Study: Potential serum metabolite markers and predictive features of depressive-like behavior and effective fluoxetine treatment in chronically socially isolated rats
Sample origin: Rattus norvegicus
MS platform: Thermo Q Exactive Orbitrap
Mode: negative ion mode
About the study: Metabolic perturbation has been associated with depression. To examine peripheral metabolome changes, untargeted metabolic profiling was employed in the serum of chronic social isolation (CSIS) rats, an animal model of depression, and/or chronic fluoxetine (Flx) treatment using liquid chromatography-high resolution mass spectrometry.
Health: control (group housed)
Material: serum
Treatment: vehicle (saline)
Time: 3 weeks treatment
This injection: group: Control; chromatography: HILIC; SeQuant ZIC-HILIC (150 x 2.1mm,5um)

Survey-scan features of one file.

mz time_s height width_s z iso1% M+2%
854.5924 496 1.9e6 14 1 49 19
852.5765 496 7.5e5 14 1 50 -
850.5613 496 6.0e5 14 1 50 -
828.5745 499 1.6e6 14 1 42 -
286.1044 499 1.3e6 14 - - -
240.0993 499 8.5e5 14 - - -
802.5623 503 9.7e6 14 1 46 27
830.5922 503 2.0e6 14 1 47 17
544.2678 503 9.8e5 23 1 34 5
164.0728 506 1.2e7 13 1 9 -
194.1040 506 9.2e6 13 1 7 -
174.0997 506 1.7e6 13 - - -
818.5558 509 1.3e6 13 1 47 15
778.5610 509 8.4e5 13 1 39 11
313.0565 509 6.6e5 13 1 15 -
90.0284 512 1.3e6 23 - - -
269.0877 512 1.0e6 13 1 10 -
215.0335 516 4.9e6 13 1 7 33
155.0109 516 4.9e6 13 1 5 1
130.0885 516 3.7e6 10 1 6 -
111.0213 516 2.9e6 13 1 4 20
105.0204 516 2.3e6 26 1 3 -
149.0465 516 1.2e6 26 1 5 -
242.0521 516 1.1e6 10 - - -
119.0362 516 7.3e5 30 1 4 -
161.0465 516 6.1e5 16 1 5 -
157.0376 519 9.2e7 10 1 4 -
97.0051 519 2.7e6 13 - - -
61.9882 519 1.8e6 13 - - -
158.0347 519 1.3e6 13 - - -
92.0351 519 7.8e5 43 - - -
175.0255 519 6.0e5 16 - - -
89.0250 522 4.0e7 46 1 0 -
90.0283 522 1.4e6 33 - - -
272.0889 525 2.8e7 13 1 11 -
226.0838 525 1.3e7 13 - - -
112.9870 525 1.0e6 33 1 3 -
262.0598 525 1.0e6 13 1 11 -
857.6757 529 8.4e5 13 1 49 18
276.0175 529 5.9e5 10 - - -
167.0220 536 7.3e7 10 1 5 -
201.1252 536 2.4e6 13 - - -
745.5504 536 8.3e5 13 1 44 -
203.0834 539 4.7e7 10 - - -
747.5663 539 6.8e6 10 1 43 11
256.0941 539 4.6e6 10 - - -
516.2672 539 2.2e6 13 - - -
302.0993 539 1.9e6 10 - - -
253.1195 539 1.4e6 10 - - -
249.0881 539 1.0e6 10 - - -
300.0394 539 7.7e5 13 - - -
588.3316 545 3.2e7 13 1 33 8
612.3313 545 3.3e6 13 - - -
614.3470 545 2.5e6 13 1 32 -
528.3094 545 1.2e6 13 1 30 -
594.3776 545 8.6e5 13 - - -
224.0239 545 8.5e5 17 - - -
582.3782 545 6.9e5 13 - - -
592.3626 545 5.9e5 10 - - -
568.3628 549 3.6e7 17 1 30 6
566.3471 549 1.6e7 13 1 29 -
63.1534 549 1.9e6 13 - - -
181.0727 549 1.8e6 13 1 7 -
554.3465 549 1.7e6 13 1 33 5
508.3405 549 1.6e6 13 1 28 -
62.9294 549 8.3e5 13 - - -
506.3253 549 6.8e5 13 1 27 -
540.3314 552 7.3e7 13 1 28 5
564.3313 552 2.6e7 17 1 29 -
504.3096 552 1.1e6 17 1 28 -
60.1501 552 1.0e6 13 - - -
584.3572 552 6.4e5 13 1 33 -
480.3096 555 4.9e6 13 1 25 4
538.3149 555 3.8e6 13 1 26 -
148.0450 555 1.7e6 13 - - -
526.3149 555 1.6e6 13 1 29 -
530.3022 559 2.4e7 13 1 26 30
554.3020 559 3.2e6 17 1 28 29
528.2861 559 2.5e6 13 1 26 -
512.2992 559 1.7e6 13 1 24 -
516.2863 559 1.7e6 13 1 25 31
170.9979 559 1.2e6 17 - - -
556.3177 559 7.1e5 20 1 44 22
175.0256 559 6.9e5 33 - - -
710.3664 559 5.9e5 13 1 32 40
502.2707 562 4.0e6 13 1 22 31
269.1254 562 1.6e6 13 - - -
558.3334 562 1.5e6 20 1 28 31
149.9955 562 7.0e5 50 - - -
89.0250 565 4.0e7 26 - - -
160.8431 565 1.5e7 16 - - -
164.8370 565 4.7e6 23 - - -
217.0483 565 3.9e6 13 - - -
516.3221 565 2.1e6 13 - - -
255.8222 565 1.3e6 13 - - -
219.0457 565 1.3e6 13 - - -
132.8691 565 1.0e6 20 - - -
70.9461 565 9.1e5 13 - - -
140.9770 565 8.2e5 16 - - -
72.9432 565 7.0e5 10 - - -
134.8663 565 6.1e5 17 - - -
278.0548 569 7.8e6 13 - - -
158.8476 569 8.5e5 20 - - -
146.0834 572 2.4e6 10 - - -
71.0139 572 1.5e6 10 - - -
215.0475 572 6.7e5 23 - - -
215.0336 575 5.4e8 16 1 7 32
225.0620 575 3.7e7 16 1 8 2
179.0570 575 2.8e7 16 1 7 1
395.0961 575 3.4e6 13 1 15 29
161.0466 575 3.3e6 13 1 5 -
113.0258 575 3.0e6 16 1 5 -
119.0363 575 2.7e6 16 - - -
101.0254 575 1.9e6 16 - - -
143.0361 575 1.5e6 16 - - -
217.0216 575 1.5e6 13 - - -
217.0193 575 1.3e6 16 - - -
497.0758 575 1.0e6 19 1 24 -
269.0879 575 6.6e5 16 - - -
92.9288 575 6.0e5 52 - - -
89.0250 578 4.3e7 32 1 3 -
259.1296 578 2.0e6 13 - - -
165.0348 578 1.5e6 13 - - -
149.0466 578 9.8e5 33 - - -
116.0730 578 7.9e5 13 - - -
289.0694 578 7.4e5 13 - - -
248.0340 578 7.3e5 16 - - -
131.0362 578 6.2e5 16 - - -
192.0806 585 1.1e6 10 - - -
245.0435 585 9.3e5 13 - - -
80.9752 588 9.0e5 19 - - -
136.8927 595 6.7e5 10 - - -
70.9461 598 4.3e6 23 - - -
195.9769 598 4.1e6 23 - - -
140.9771 598 4.1e6 23 - - -
142.9741 598 4.0e6 23 - - -
193.9798 598 3.1e6 23 - - -
72.9433 598 3.0e6 19 - - -
87.9732 598 2.5e6 23 - - -
197.9739 598 2.0e6 23 - - -
89.9703 598 1.7e6 23 - - -
262.0135 598 1.5e6 23 2 23 -
144.9711 598 1.3e6 23 - - -
248.9796 598 9.8e5 26 - - -
123.9506 598 9.4e5 23 - - -
178.0649 598 9.0e5 13 - - -
301.9826 598 9.0e5 26 - - -
125.9477 598 8.9e5 23 - - -
356.9830 598 8.2e5 23 - - -
303.9796 598 8.1e5 23 - - -
329.4829 598 8.1e5 23 - - -
330.4815 598 8.0e5 23 - - -
462.9894 598 8.0e5 32 1 34 79
525.0344 598 7.7e5 13 - - -
328.4844 598 7.4e5 19 - - -
355.9846 598 6.8e5 19 - - -
354.9861 598 6.5e5 23 - - -
246.9825 598 6.3e5 23 - - -
160.8432 601 3.7e7 13 1 3 100
197.8087 601 1.3e7 16 - - -
164.8370 601 1.2e7 13 1 3 12
134.8960 601 1.1e7 13 - - -
195.8116 601 9.6e6 16 1 2 -
199.8058 601 6.0e6 16 1 3 23
80.9752 601 2.4e6 13 - - -
158.8478 601 2.3e6 13 - - -
153.8697 601 1.7e6 10 - - -
82.9723 601 1.1e6 16 - - -
155.8668 601 1.1e6 10 - - -
218.0406 601 8.7e5 13 - - -
250.9766 601 7.9e5 23 - - -
82.9546 601 6.3e5 13 - - -
215.0336 604 3.0e8 16 1 7 33
152.0495 604 8.4e6 13 - - -
154.0466 604 2.7e6 13 - - -
180.0674 604 2.4e6 13 1 9 -
61.9882 604 1.2e6 19 - - -
126.9372 604 1.1e6 22 - - -
217.0194 604 7.4e5 16 - - -
128.9343 604 7.1e5 22 - - -
217.0216 604 6.6e5 13 - - -
215.0231 607 2.0e6 16 - - -
395.0960 607 1.7e6 13 - - -
215.0445 607 1.7e6 16 - - -
162.0783 607 1.6e6 10 - - -
360.1302 607 1.5e6 13 - - -
332.1118 607 1.2e6 13 - - -
172.0181 607 9.2e5 13 - - -
92.0352 607 8.9e5 65 - - -
225.0621 611 1.3e8 13 1 8 2
179.0570 611 9.9e7 13 1 7 1
89.0251 611 6.4e7 16 1 3 1
71.0139 611 1.1e7 13 - - -
113.0259 611 1.1e7 13 1 5 -
119.0363 611 1.1e7 13 - - -
101.0255 611 7.6e6 13 - - -
143.0361 611 5.6e6 13 - - -
87.0093 611 3.5e6 13 1 5 2
269.0878 611 3.3e6 13 - - -
131.0362 611 2.5e6 10 - - -
149.0466 611 2.2e6 19 - - -
91.0043 611 1.5e6 26 - - -
85.0300 611 1.2e6 13 - - -
177.0413 611 8.9e5 23 1 6 -
162.0499 611 7.0e5 13 - - -
165.0413 611 6.5e5 16 - - -
223.0464 611 6.4e5 26 - - -
89.0249 614 5.4e7 16 1 4 1
275.0539 614 1.8e6 13 1 7 36
242.0521 614 6.9e5 16 - - -
135.0312 617 1.2e7 20 1 3 1
133.0155 617 1.8e6 16 1 6 -
231.9319 617 1.0e6 20 - - -
75.0089 617 9.2e5 26 - - -
207.0515 617 9.1e5 69 1 7 -
175.0256 617 8.6e5 16 - - -
114.0573 617 8.5e5 13 - - -
147.0310 617 6.8e5 19 1 5 -
212.0241 617 6.2e5 13 - - -
149.9955 617 6.1e5 33 1 5 -
105.0205 617 6.1e5 16 - - -
197.8087 624 6.7e6 10 - - -
195.8117 624 5.4e6 17 - - -
199.8058 624 3.3e6 10 - - -
201.8028 624 6.5e5 10 - - -
75.0090 627 8.7e5 46 - - -
134.8960 627 7.6e5 10 - - -
118.9320 637 9.1e5 13 - - -
128.9609 640 9.8e7 17 1 2 8
296.8823 640 1.5e7 13 1 5 21
380.8439 640 1.4e7 13 1 6 28
464.8050 640 1.0e7 13 1 7 35
548.7662 640 8.0e6 13 1 7 44
212.9215 640 7.5e6 13 1 3 15
632.7282 640 5.1e6 13 1 9 49
716.6898 640 3.4e6 10 1 24 63
800.6513 640 2.4e6 10 1 33 72
172.9865 640 1.2e6 17 1 6 7
759.6699 640 6.5e5 10 - - -
552.7624 640 6.3e5 13 - - -
91.0043 644 1.8e6 33 - - -
206.1040 653 3.4e6 13 1 8 1
87.0093 653 1.6e6 52 - - -
146.0835 653 8.1e5 13 1 6 -
187.1096 657 6.7e5 10 - - -
75.0089 657 6.7e5 13 - - -
697.3114 660 6.3e5 13 2 68 -
135.0312 663 7.2e6 23 1 4 -
165.0414 667 1.6e6 20 1 5 -
124.0086 670 1.5e8 13 1 2 4
89.0250 670 4.1e7 55 1 3 -
130.0521 670 3.4e6 13 - - -
92.0352 670 1.0e6 85 - - -
191.9957 673 7.8e6 10 - - -
259.9821 673 3.0e6 13 - - -
157.0128 676 2.6e6 45 1 5 -
65.4351 676 1.5e6 16 - - -
112.9903 676 1.2e6 42 - - -
746.3935 676 8.5e5 10 - - -
102.9579 676 8.5e5 42 - - -
112.9870 680 2.2e8 45 1 2 1
316.9479 680 6.7e7 39 1 6 2
248.9606 680 6.3e7 39 1 5 1
384.9357 680 5.0e7 36 1 6 3
452.9231 680 4.6e7 32 1 8 3
180.9740 680 4.5e7 42 1 3 1
520.9103 680 3.5e7 32 1 9 3
588.8980 680 3.1e7 32 1 10 3
186.0391 680 1.7e7 13 1 5 -
118.0523 680 1.1e7 13 1 5 -
390.0007 680 4.8e6 13 - - -
322.0131 680 4.6e6 13 1 10 -
457.9881 680 4.3e6 13 - - -
254.0260 680 4.0e6 13 - - -
525.9752 680 3.5e6 13 - - -
593.9631 680 3.3e6 13 - - -
661.9507 680 2.8e6 13 - - -
729.9384 680 2.3e6 13 - - -
795.3938 680 1.6e6 13 - - -
727.4058 680 1.5e6 13 - - -
693.4123 680 1.3e6 16 - - -
466.9382 680 1.1e6 36 - - -
534.9255 680 1.0e6 32 1 12 -
659.4185 680 1.0e6 13 - - -
658.8901 680 8.2e5 32 1 9 -
631.9399 680 8.1e5 10 - - -
156.0290 680 8.1e5 13 - - -
398.9510 680 7.7e5 36 - - -
330.9636 680 7.5e5 36 - - -
495.9650 680 6.2e5 13 - - -
112.9912 683 1.6e6 42 - - -
198.0503 686 7.6e6 10 - - -
334.0245 686 3.2e6 13 - - -
88.0410 686 2.9e6 10 1 4 -
130.0633 686 2.9e6 10 - - -
537.9864 686 2.7e6 13 - - -
266.0369 686 2.6e6 10 - - -
741.9497 686 1.9e6 10 - - -
173.0939 686 1.7e6 13 - - -
699.4173 686 1.4e6 19 2 65 -
733.4115 686 1.3e6 13 - - -
767.4053 686 1.2e6 10 2 72 -
241.0809 686 8.8e5 13 - - -
835.3927 686 6.5e5 13 2 75 -
112.9828 689 1.2e6 42 - - -
670.9012 689 6.3e5 36 - - -
656.8857 693 2.3e7 32 1 11 -
724.8732 693 1.8e7 32 1 13 3
792.8607 693 1.3e7 32 1 12 3
690.8795 693 7.5e6 29 1 11 -
758.8670 693 6.1e6 29 1 12 -
860.8481 693 3.7e6 32 1 16 4
826.8544 693 2.7e6 29 1 15 -
725.3748 693 2.0e6 29 2 112 -
759.3688 693 1.7e6 32 1 11 -
691.3812 693 1.7e6 32 2 48 -
657.3872 693 1.6e6 32 1 11 -
65.4352 693 1.5e6 26 - - -
623.3935 693 1.3e6 32 2 45 -
602.9134 693 9.9e5 39 1 17 -
861.3505 693 7.5e5 29 2 81 -
827.3559 693 7.2e5 29 2 57 -
80.5443 693 7.1e5 26 - - -
731.8808 693 6.7e5 32 - - -
799.8684 693 6.3e5 29 - - -
697.8872 693 6.3e5 26 1 17 -
622.8918 696 5.6e6 32 1 10 -
793.3623 696 1.4e6 32 2 109 -
663.8931 696 6.2e5 32 - - -
554.9038 696 6.1e5 39 - - -
146.0470 702 7.6e6 10 1 5 -
236.0156 702 6.4e6 10 1 7 -
304.0027 702 4.1e6 13 1 7 -
371.9901 702 3.4e6 10 - - -
168.0288 702 3.1e6 10 - - -
439.9775 702 2.9e6 10 - - -
507.9647 702 2.7e6 13 1 12 -
214.0340 702 2.6e6 10 - - -
643.9405 702 2.0e6 10 - - -
575.9524 702 2.0e6 10 - - -
711.9279 702 1.6e6 10 - - -
779.9156 702 1.2e6 10 - - -
752.3948 702 1.1e6 10 - - -
684.4071 702 9.6e5 10 - - -
650.4132 702 9.5e5 10 - - -
718.4009 702 9.4e5 10 - - -
786.3887 702 8.6e5 10 - - -
616.4191 702 6.4e5 10 - - -
152.0607 702 5.8e5 10 - - -
89.0250 715 3.4e7 23 1 3 1
225.0621 715 4.8e6 13 1 8 2
417.0116 715 4.3e6 10 - - -
484.9989 715 3.4e6 10 - - -
213.0500 719 5.5e7 13 1 7 1
281.0367 719 1.2e7 13 1 7 -
381.1004 719 1.1e7 10 - - -
349.0242 719 7.1e6 13 1 9 -
449.0878 719 5.8e6 10 - - -
325.1252 719 8.4e5 10 - - -
145.0630 722 2.2e8 13 1 6 1
313.1131 722 3.1e7 10 - - -
127.0526 722 1.7e7 10 1 5 -
128.0366 722 9.3e6 10 1 5 -
146.0602 722 1.7e6 13 - - -
257.0757 722 1.2e6 13 - - -
203.0214 722 6.9e5 13 - - -
164.0398 725 3.4e6 13 - - -
232.0264 725 1.1e6 13 - - -
104.0350 725 6.3e5 13 - - -
92.0352 728 9.5e5 13 - - -
89.0250 732 3.5e7 19 - - -
131.0474 732 2.4e7 13 1 2 1
172.0237 732 5.8e6 13 1 4 -
258.0706 732 2.8e6 10 - - -
113.0370 732 2.2e6 13 - - -
91.0044 732 2.0e6 42 - - -
199.0343 732 2.0e6 13 - - -
114.0209 732 9.8e5 13 - - -
104.0364 735 5.1e7 10 1 3 1
231.0601 735 4.9e6 10 - - -
108.0436 735 2.3e6 10 - - -
135.0312 735 2.3e6 16 1 3 -
188.1048 735 1.5e6 10 - - -
87.0093 735 1.4e6 39 - - -
148.0627 735 1.2e6 13 - - -
145.0993 735 6.1e5 10 - - -
91.0043 738 1.7e6 20 - - -
132.0315 741 4.3e6 13 1 4 -
137.0418 741 1.1e6 13 - - -
203.0681 758 1.5e6 13 1 8 -
131.0839 765 4.6e7 13 1 6 -
174.0893 765 3.8e7 13 1 7 1
89.0250 765 3.5e7 23 1 0 1
349.1842 765 4.7e6 13 - - -
242.0762 765 2.2e6 13 1 7 -
195.0517 765 2.1e6 20 1 7 1
91.0043 765 1.9e6 36 - - -
371.1660 765 1.5e6 13 - - -
165.0414 765 1.3e6 20 1 5 -
92.0351 768 9.9e5 27 - - -
